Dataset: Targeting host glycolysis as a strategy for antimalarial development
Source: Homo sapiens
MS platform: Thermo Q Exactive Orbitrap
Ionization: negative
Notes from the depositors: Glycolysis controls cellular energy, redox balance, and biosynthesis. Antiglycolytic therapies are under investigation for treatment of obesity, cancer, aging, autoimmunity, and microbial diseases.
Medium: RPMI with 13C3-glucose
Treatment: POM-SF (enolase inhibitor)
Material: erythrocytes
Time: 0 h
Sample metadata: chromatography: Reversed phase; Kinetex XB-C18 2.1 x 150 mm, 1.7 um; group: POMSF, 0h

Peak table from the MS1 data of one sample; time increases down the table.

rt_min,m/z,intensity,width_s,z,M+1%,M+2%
0.10,116.931,7.3e3,5,-,-,-
0.12,151.014,7.7e3,7,-,-,-
0.12,140.082,7.2e3,4,-,-,-
0.13,121.024,6.4e3,10,-,-,-
0.14,89.924,8.9e3,6,-,-,-
0.16,131.089,8.3e3,8,-,-,-
0.16,175.071,7.9e3,8,-,-,-
0.16,83.049,7.3e3,11,-,-,-
0.18,102.063,1.1e4,18,-,-,-
0.18,229.155,7.9e3,7,-,-,-
0.19,175.995,8.0e3,15,-,-,-
0.22,130.094,9.4e3,61,-,-,-
0.22,183.138,7.7e3,5,-,-,-
0.23,171.047,9.0e3,15,-,-,-
0.23,118.049,7.8e3,5,-,-,-
0.23,199.046,7.5e3,6,-,-,-
0.23,116.919,7.5e3,4,-,-,-
0.24,170.027,7.5e3,9,-,-,-
0.24,192.077,7.3e3,12,-,-,-
0.26,143.990,9.6e3,12,-,-,-
0.26,77.011,7.8e3,6,-,-,-
0.27,256.166,7.4e3,8,-,-,-
0.28,238.119,8.0e3,16,-,-,-
0.30,139.022,7.6e3,8,-,-,-
0.30,159.047,7.4e3,12,-,-,-
0.31,242.220,9.5e3,10,-,-,-
0.31,157.011,8.7e3,15,-,-,-
0.32,305.023,9.8e3,14,-,-,-
0.32,205.072,9.1e3,8,-,-,-
0.32,318.974,9.1e3,12,-,-,-
0.33,176.933,8.5e3,5,-,-,-
0.33,223.100,8.1e3,21,-,-,-
0.37,160.060,7.9e3,13,-,-,-
0.37,268.167,7.3e3,5,-,-,-
0.39,125.927,9.6e3,5,-,-,-
0.39,101.006,8.7e3,7,-,-,-
0.39,124.003,8.6e3,8,-,-,-
0.39,138.038,8.3e3,5,-,-,-
0.39,121.024,7.3e3,12,-,-,-
0.39,82.016,7.1e3,7,-,-,-
0.39,86.000,7.0e3,9,-,-,-
0.40,116.919,1.0e4,15,-,-,-
0.40,118.049,9.6e3,16,-,-,-
0.40,109.022,9.4e3,10,-,-,-
0.40,94.040,8.7e3,23,-,-,-
0.40,192.077,8.6e3,8,-,-,-
0.40,131.089,7.5e3,14,-,-,-
0.40,228.135,7.4e3,8,-,-,-
0.41,75.026,8.8e3,10,-,-,-
0.41,80.964,7.0e3,13,-,-,-
0.44,159.047,1.0e4,6,-,-,-
0.44,180.066,8.1e3,5,-,-,-
0.44,188.030,7.2e3,7,-,-,-
0.44,175.995,6.8e3,3,-,-,-
0.45,154.995,9.1e3,14,-,-,-
0.45,160.039,6.6e3,5,-,-,-
0.48,223.118,9.9e3,15,-,-,-
0.48,248.973,7.5e3,9,-,-,-
0.49,152.001,7.8e3,7,-,-,-
0.50,138.038,9.3e3,7,-,-,-
0.50,167.081,8.9e3,18,-,-,-
0.50,183.040,8.5e3,12,-,-,-
0.50,168.029,7.4e3,8,-,-,-
0.51,242.220,8.5e3,8,-,-,-
0.53,118.931,9.5e3,14,-,-,-
0.53,212.910,9.0e3,10,-,-,-
0.53,139.022,7.9e3,8,-,-,-
0.54,204.903,8.1e3,9,-,-,-
0.55,124.002,1.0e4,8,-,-,-
0.55,125.927,7.7e3,5,-,-,-
0.55,82.016,7.3e3,5,-,-,-
0.55,121.050,6.9e3,5,-,-,-
0.58,434.266,9.9e3,27,-,-,-
0.58,183.138,8.2e3,21,-,-,-
0.59,109.022,1.0e4,28,-,-,-
0.59,147.029,8.9e3,6,-,-,-
0.60,89.924,1.1e4,11,-,-,-
0.60,159.065,1.0e4,22,-,-,-
0.60,157.011,9.9e3,15,-,-,-
0.60,210.931,9.9e3,28,-,-,-
0.60,171.047,8.7e3,8,-,-,-
0.60,291.989,8.3e3,5,-,-,-
0.60,142.995,7.5e3,5,-,-,-
0.62,133.013,9.9e3,16,-,-,-
0.62,211.133,9.5e3,9,-,-,-
0.62,232.869,8.7e3,21,-,-,-
0.62,141.010,8.3e3,4,-,-,-
0.62,123.038,8.3e3,18,-,-,-
0.62,183.004,8.2e3,16,-,-,-
0.62,223.118,8.0e3,10,-,-,-
0.63,173.046,9.8e3,6,-,-,-
0.63,106.917,9.8e3,9,-,-,-
0.63,143.009,9.5e3,36,-,-,-
0.63,131.008,9.5e3,9,-,-,-
0.63,148.039,9.4e3,16,-,-,-
0.63,186.055,9.1e3,10,-,-,-
0.63,142.974,8.8e3,12,-,-,-
0.63,207.105,8.4e3,8,-,-,-
0.63,192.077,8.1e3,6,-,-,-
0.63,115.002,7.9e3,18,-,-,-
